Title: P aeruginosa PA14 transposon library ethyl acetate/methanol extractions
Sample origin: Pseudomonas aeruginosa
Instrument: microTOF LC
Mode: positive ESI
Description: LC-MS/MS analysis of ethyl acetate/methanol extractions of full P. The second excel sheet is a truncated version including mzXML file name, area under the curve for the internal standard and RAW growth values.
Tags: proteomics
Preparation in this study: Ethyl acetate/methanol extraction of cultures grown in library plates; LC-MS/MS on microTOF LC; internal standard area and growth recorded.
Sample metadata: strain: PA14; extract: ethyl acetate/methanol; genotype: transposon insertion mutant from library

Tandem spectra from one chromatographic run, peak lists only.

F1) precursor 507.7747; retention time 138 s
491.2374,"0.271"
474.2061,"0.329"
473.2241,"0.198"
363.1819,"0.302"
345.1663,"0.210"
337.1776,"0.156"
328.1809,"0.324"
327.1614,"0.178"
314.1708,"0.529"
312.1839,"0.183"
302.1690,"0.149"
267.1168,"0.178"
266.1241,"0.537"
249.0940,"0.210"
244.1626,"0.285"
235.1173,"0.159"
223.1218,"0.171"
217.1187,"1.000"
215.1394,"0.290"
209.0913,"0.217"
183.1467,"0.159"
171.1449,"0.193"

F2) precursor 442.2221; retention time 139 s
355.1549,"0.106"
354.1785,"0.089"
327.2002,"0.134"
326.2079,"0.396"
277.1053,"0.081"
242.1557,"0.126"
235.1203,"0.096"
230.1519,"0.195"
229.1584,"0.494"
217.0875,"0.096"
214.1278,"0.138"
213.1239,"1.000"
211.1450,"0.181"
200.1461,"0.156"
199.0778,"0.104"
198.0655,"0.120"
183.1479,"0.339"
140.0676,"0.124"
116.0739,"0.136"
110.0698,"0.114"
86.0958,"0.165"
70.0682,"0.098"

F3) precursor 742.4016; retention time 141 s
643.3306,"0.149"
601.0180,"0.120"
595.3295,"0.163"
594.7681,"0.131"
568.3157,"0.143"
497.2783,"0.131"
496.2665,"0.417"
397.2052,"0.362"
383.1927,"0.670"
361.2022,"0.140"
331.1592,"0.428"
300.1382,"0.128"
284.1233,"1.000"
256.1295,"0.140"
254.1457,"0.254"
247.1283,"0.306"
244.1561,"0.166"
229.1563,"0.192"
226.1179,"0.178"
197.1271,"0.289"
155.0802,"0.236"
127.0768,"0.117"

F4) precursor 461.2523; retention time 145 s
360.1910,"0.064"
264.1443,"0.031"
263.1414,"0.098"
230.1584,"0.112"
229.1540,"1.000"
227.0970,"0.025"
205.1011,"0.148"
183.1469,"0.037"
169.1313,"0.029"
166.0840,"0.023"
161.0736,"0.025"
157.0967,"0.291"
113.0750,"0.021"
104.0538,"0.023"
101.0710,"0.038"
70.0697,"0.037"

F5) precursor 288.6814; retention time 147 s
252.1436,"0.081"
251.1529,"0.189"
247.1984,"0.074"
224.1642,"0.203"
223.1532,"0.864"
220.1420,"0.110"
206.1206,"0.097"
195.0805,"0.081"
183.9811,"0.066"
179.1372,"0.127"
178.1356,"0.661"
161.1110,"0.070"
130.0615,"0.091"
121.0881,"0.061"
111.9834,"0.072"
111.0747,"0.078"
110.0724,"1.000"
109.0619,"0.064"
101.0731,"0.066"
86.0986,"0.064"
71.0691,"0.068"
70.0713,"0.142"

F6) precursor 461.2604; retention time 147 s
442.2997,"0.102"
376.2278,"0.084"
361.2004,"0.094"
360.1918,"0.532"
346.6653,"0.084"
309.0888,"0.081"
300.1777,"0.079"
296.1384,"0.137"
267.1062,"0.094"
264.1457,"0.224"
263.1405,"1.000"
230.1552,"0.125"
229.1540,"0.349"
216.1410,"0.097"
213.1161,"0.094"
205.0996,"0.137"
203.0935,"0.097"
197.1322,"0.117"
183.1434,"0.115"
169.1354,"0.359"
143.0326,"0.084"
70.0660,"0.216"

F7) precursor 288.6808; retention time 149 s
252.1566,"0.068"
251.1552,"0.336"
249.1261,"0.047"
234.1142,"0.057"
224.1508,"0.050"
223.1571,"0.529"
213.0780,"0.048"
206.1273,"0.095"
189.1060,"0.043"
179.1378,"0.110"
178.1325,"1.000"
167.0875,"0.047"
166.0930,"0.048"
162.1186,"0.043"
161.1108,"0.046"
135.1032,"0.043"
116.0717,"0.129"
111.0745,"0.105"
110.0724,"0.883"
95.0585,"0.050"
86.0977,"0.095"
70.0654,"0.125"

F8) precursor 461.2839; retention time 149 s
385.3696,"0.039"
361.1928,"0.158"
360.1935,"0.535"
344.1889,"0.040"
337.1419,"0.039"
264.1422,"0.126"
263.1367,"1.000"
245.1311,"0.050"
230.1581,"0.050"
229.1519,"0.089"
201.1268,"0.041"
198.1333,"0.050"
197.1274,"0.229"
195.1126,"0.059"
169.1362,"0.365"
167.1205,"0.055"
166.0865,"0.053"
126.0568,"0.089"
98.0600,"0.097"
72.0808,"0.048"
70.0659,"0.089"
51.0365,"0.039"

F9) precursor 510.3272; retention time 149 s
363.1783,"0.067"
356.0799,"0.067"
342.1343,"0.067"
312.1891,"0.117"
297.2030,"0.060"
232.1319,"0.077"
230.1225,"0.071"
229.1564,"0.083"
217.1127,"0.058"
214.1282,"0.119"
213.1250,"1.000"
200.1427,"0.063"
199.1378,"0.142"
182.1095,"0.067"
171.1506,"0.096"
169.1371,"0.071"
159.0742,"0.058"
147.0780,"0.065"
120.0803,"0.073"
116.0691,"0.113"
99.0963,"0.081"
70.0659,"0.058"

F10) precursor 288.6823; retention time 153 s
252.1499,"0.074"
251.1541,"0.187"
234.1257,"0.067"
224.1567,"0.086"
223.1553,"0.774"
207.1308,"0.036"
206.1286,"0.144"
179.1329,"0.103"
178.1333,"1.000"
172.1014,"0.039"
167.1537,"0.045"
166.0647,"0.058"
136.0940,"0.031"
135.0813,"0.033"
120.0753,"0.028"
116.0713,"0.154"
111.0763,"0.037"
110.0732,"0.918"
95.0609,"0.113"
93.0462,"0.032"
86.0959,"0.065"
70.0658,"0.164"

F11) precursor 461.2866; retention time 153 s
434.1739,"0.065"
397.1842,"0.059"
364.1363,"0.061"
361.1900,"0.265"
360.1914,"0.935"
358.6834,"0.057"
337.2244,"0.080"
265.1436,"0.085"
264.1398,"0.137"
263.1381,"1.000"
254.1010,"0.070"
229.1587,"0.155"
223.1520,"0.075"
198.1345,"0.081"
197.1294,"0.236"
195.1052,"0.088"
169.1351,"0.409"
126.0568,"0.077"
120.0840,"0.070"
98.0596,"0.195"
86.0959,"0.064"
70.0660,"0.345"

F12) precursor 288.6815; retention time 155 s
284.1739,"0.059"
283.0682,"0.057"
251.1482,"0.230"
245.1039,"0.055"
225.1580,"0.062"
224.1542,"0.083"
223.1525,"0.487"
207.1559,"0.055"
204.0848,"0.059"
183.1521,"0.057"
179.1391,"0.053"
178.1324,"0.419"
167.1536,"0.059"
137.0738,"0.147"
136.0905,"0.060"
121.0988,"0.055"
119.0802,"0.053"
116.0734,"0.268"
111.0726,"0.087"
110.0721,"1.000"
96.0805,"0.055"
70.0651,"0.062"

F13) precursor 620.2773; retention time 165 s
492.2603,"0.077"
476.5730,"0.083"
437.7267,"0.079"
424.2137,"0.096"
378.1588,"0.074"
360.1972,"0.147"
358.1398,"0.098"
340.1374,"0.131"
264.1280,"0.112"
263.1383,"0.400"
261.0889,"0.368"
257.0967,"0.109"
246.1301,"0.149"
245.1255,"0.969"
233.0941,"0.602"
229.1637,"0.094"
217.1345,"1.000"
189.0822,"0.072"
185.0883,"0.182"
180.0768,"0.107"
120.0866,"0.105"
116.0700,"0.077"

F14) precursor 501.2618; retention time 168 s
366.2108,"0.124"
345.1318,"0.087"
337.2205,"0.343"
330.1908,"0.087"
302.1478,"0.164"
299.1731,"0.106"
273.1226,"0.106"
268.1694,"0.121"
263.1308,"0.092"
245.1328,"0.135"
233.1304,"0.245"
231.1109,"0.145"
230.1143,"1.000"
213.0866,"0.390"
184.1413,"0.092"
183.1462,"0.219"
170.1083,"0.098"
155.0795,"0.187"
136.0750,"0.092"
120.0837,"0.140"
71.0671,"0.103"
70.0652,"0.240"

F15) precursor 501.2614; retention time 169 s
408.1860,"0.086"
399.2039,"0.066"
387.2050,"0.076"
365.2186,"0.088"
337.2192,"0.361"
329.1890,"0.097"
269.1638,"0.091"
261.1240,"0.185"
252.1345,"0.288"
245.1290,"0.080"
240.1703,"0.082"
233.1271,"0.237"
231.1193,"0.101"
230.1149,"1.000"
217.1319,"0.109"
213.0860,"0.328"
183.1482,"0.298"
155.0801,"0.290"
136.0767,"0.272"
127.0900,"0.104"
120.0783,"0.076"
70.0662,"0.161"

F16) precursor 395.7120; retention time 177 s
394.1794,"0.111"
302.1496,"0.120"
261.1222,"0.510"
258.1612,"0.096"
252.1366,"0.128"
245.1278,"0.262"
234.1275,"0.152"
233.1301,"0.260"
229.1497,"0.458"
218.1385,"0.108"
217.1362,"1.000"
182.0842,"0.096"
155.0862,"0.332"
148.0772,"0.181"
147.0397,"0.201"
136.0768,"0.880"
132.0791,"0.120"
127.0841,"0.262"
120.0804,"0.542"
119.0525,"0.096"
98.0609,"0.108"
70.0661,"0.472"

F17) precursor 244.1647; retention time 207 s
244.1655,"1.000"
242.1534,"0.121"
219.9339,"0.070"
214.1215,"0.054"
212.1078,"0.047"
200.0707,"0.063"
198.0832,"0.049"
186.0849,"0.052"
185.0788,"0.096"
184.0826,"0.123"
183.1864,"0.054"
177.0785,"0.052"
176.0661,"0.047"
175.0372,"0.052"
173.0785,"0.119"
172.0786,"0.549"
167.1206,"0.049"
159.0696,"0.821"
143.0783,"0.054"
130.0528,"0.078"
120.0434,"0.085"
107.0873,"0.072"

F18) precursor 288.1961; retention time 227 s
288.1931,"0.273"
286.1804,"0.408"
280.1271,"0.079"
272.1304,"0.082"
271.1829,"0.353"
270.1844,"1.000"
213.1157,"0.070"
201.0822,"0.070"
199.0948,"0.233"
198.0879,"0.228"
196.0702,"0.072"
185.0751,"0.108"
184.0766,"0.527"
176.0661,"0.079"
175.0603,"0.062"
173.0840,"0.094"
172.0680,"0.072"
163.0507,"0.086"
160.0693,"0.101"
159.0666,"0.518"
158.0630,"0.134"
144.0408,"0.060"

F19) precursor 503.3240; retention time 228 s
439.1691,"0.077"
410.1700,"0.096"
409.1824,"0.068"
308.1710,"0.068"
308.0815,"0.087"
307.1536,"0.081"
305.0792,"0.127"
288.1639,"0.090"
261.1701,"0.139"
260.1680,"0.697"
259.1454,"0.285"
258.1468,"0.105"
246.1476,"0.074"
245.1901,"0.081"
244.1703,"1.000"
242.1651,"0.152"
229.1317,"0.068"
155.0891,"0.050"

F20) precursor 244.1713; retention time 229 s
244.1704,"1.000"
242.1544,"0.040"
185.0791,"0.028"
184.0763,"0.046"
174.0873,"0.011"
173.0831,"0.034"
172.0754,"0.199"
160.0714,"0.082"
159.0686,"0.500"
146.0629,"0.015"
130.0667,"0.021"

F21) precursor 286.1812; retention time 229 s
286.1794,"1.000"
284.2169,"0.074"
270.1883,"0.248"
256.1371,"0.076"
240.1385,"0.193"
226.1248,"0.117"
212.0375,"0.087"
202.0931,"0.136"
198.0912,"0.327"
188.0671,"0.068"
187.0652,"0.191"
186.0474,"0.093"
185.0808,"0.191"
184.0765,"0.245"
183.0680,"0.117"
177.0702,"0.071"
176.0708,"0.079"
170.0645,"0.079"
163.0586,"0.095"
160.0662,"0.068"
159.0709,"0.093"
75.0602,"0.071"

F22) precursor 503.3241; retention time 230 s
411.1513,"0.084"
408.1840,"0.065"
360.1333,"0.077"
356.2127,"0.070"
351.1541,"0.084"
344.0948,"0.046"
324.1271,"0.058"
305.0789,"0.062"
282.1147,"0.089"
261.1692,"0.151"
260.1652,"0.586"
258.1507,"0.084"
246.1674,"0.048"
245.1760,"0.096"
244.1691,"1.000"
243.1564,"0.067"
242.1543,"0.111"
229.1507,"0.062"
173.0726,"0.062"
159.0787,"0.082"
155.0845,"0.050"
123.1132,"0.046"

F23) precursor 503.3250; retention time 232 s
488.3632,"0.031"
406.0372,"0.031"
361.1510,"0.038"
276.1623,"0.034"
269.1317,"0.025"
262.1506,"0.024"
261.1688,"0.073"
260.1646,"0.800"
258.1820,"0.025"
256.1683,"0.024"
246.1818,"0.030"
245.1729,"0.219"
244.1692,"1.000"
230.1172,"0.035"
222.8082,"0.036"
218.1234,"0.025"
201.9783,"0.024"
198.0928,"0.024"
163.0590,"0.044"
159.0711,"0.073"
110.0696,"0.035"
72.0811,"0.037"

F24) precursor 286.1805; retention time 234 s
286.1809,"1.000"
270.1840,"0.129"
224.1039,"0.088"
215.1270,"0.075"
212.0007,"0.083"
200.1049,"0.090"
199.0874,"0.109"
198.0921,"0.385"
186.0596,"0.240"
185.0800,"0.080"
184.0757,"0.408"
183.0683,"0.204"
176.0717,"0.121"
175.0623,"0.098"
172.0747,"0.504"
162.0549,"0.109"
160.0744,"0.083"
159.0723,"0.424"
158.0627,"0.158"
152.0516,"0.083"
130.0764,"0.075"
70.0661,"0.075"

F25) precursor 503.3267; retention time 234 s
410.1808,"0.046"
409.1730,"0.092"
345.2552,"0.041"
303.2452,"0.057"
286.0364,"0.057"
261.1606,"0.053"
260.1638,"0.523"
259.1763,"0.039"
257.1792,"0.034"
245.1717,"0.124"
244.1695,"1.000"
242.1499,"0.067"
238.9608,"0.064"
230.1170,"0.035"
224.1039,"0.050"
217.1359,"0.039"
186.0884,"0.044"
89.0603,"0.043"

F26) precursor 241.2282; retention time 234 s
228.1487,"0.092"
186.0891,"0.081"
185.0769,"0.190"
184.0779,"0.431"
177.1044,"0.070"
173.0813,"0.081"
172.0750,"0.423"
170.9913,"0.062"
159.0674,"1.000"
158.0516,"0.132"
150.8671,"0.067"
144.0492,"0.090"
130.0691,"0.056"
126.1088,"0.059"
120.0841,"0.109"
112.0443,"0.087"
92.0627,"0.095"
86.0960,"0.090"
83.0656,"0.081"

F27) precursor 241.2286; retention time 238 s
185.0720,"0.444"
184.0777,"0.471"
174.0887,"0.177"
172.0772,"1.000"
159.0659,"0.804"
158.0112,"0.235"
145.0521,"0.170"
120.0489,"0.157"
110.0693,"0.183"
83.0886,"0.163"

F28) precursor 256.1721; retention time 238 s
254.1922,"0.194"
214.1274,"0.164"
199.1084,"0.172"
195.1239,"0.194"
188.0785,"0.463"
186.0598,"0.306"
185.0846,"0.299"
184.0755,"0.888"
175.0650,"0.776"
174.0834,"0.179"
173.0977,"0.224"
172.0730,"1.000"
162.0526,"0.410"
160.0771,"0.410"
159.0706,"0.657"
158.0593,"0.403"
154.0621,"0.202"
147.0664,"0.463"
146.0672,"0.321"
140.0373,"0.202"
133.0516,"0.194"
103.0499,"0.216"

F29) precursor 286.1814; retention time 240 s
286.1812,"1.000"
244.1714,"0.063"
240.1344,"0.081"
212.1048,"0.095"
202.0935,"0.090"
199.0926,"0.111"
198.0908,"0.599"
186.0813,"0.098"
185.0836,"0.191"
184.0751,"0.344"
183.0662,"0.308"
182.0927,"0.077"
175.0653,"0.210"
174.0533,"0.080"
173.0845,"0.078"
172.0743,"0.225"
162.0552,"0.186"
160.0756,"0.065"
159.0697,"0.254"
158.0600,"0.162"
156.0796,"0.114"
130.0656,"0.123"

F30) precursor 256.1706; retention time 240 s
256.1711,"0.366"
242.1438,"0.125"
236.9644,"0.228"
212.1026,"0.107"
200.0981,"0.107"
199.1015,"0.107"
198.0835,"0.112"
188.0775,"0.134"
186.0603,"0.250"
185.0809,"0.295"
184.0753,"0.451"
183.9380,"0.147"
177.0423,"0.103"
175.0606,"0.322"
174.0552,"0.188"
173.0842,"0.210"
172.0740,"0.737"
159.0679,"1.000"
158.0594,"0.116"
147.0706,"0.125"
146.0576,"0.335"
118.0670,"0.125"
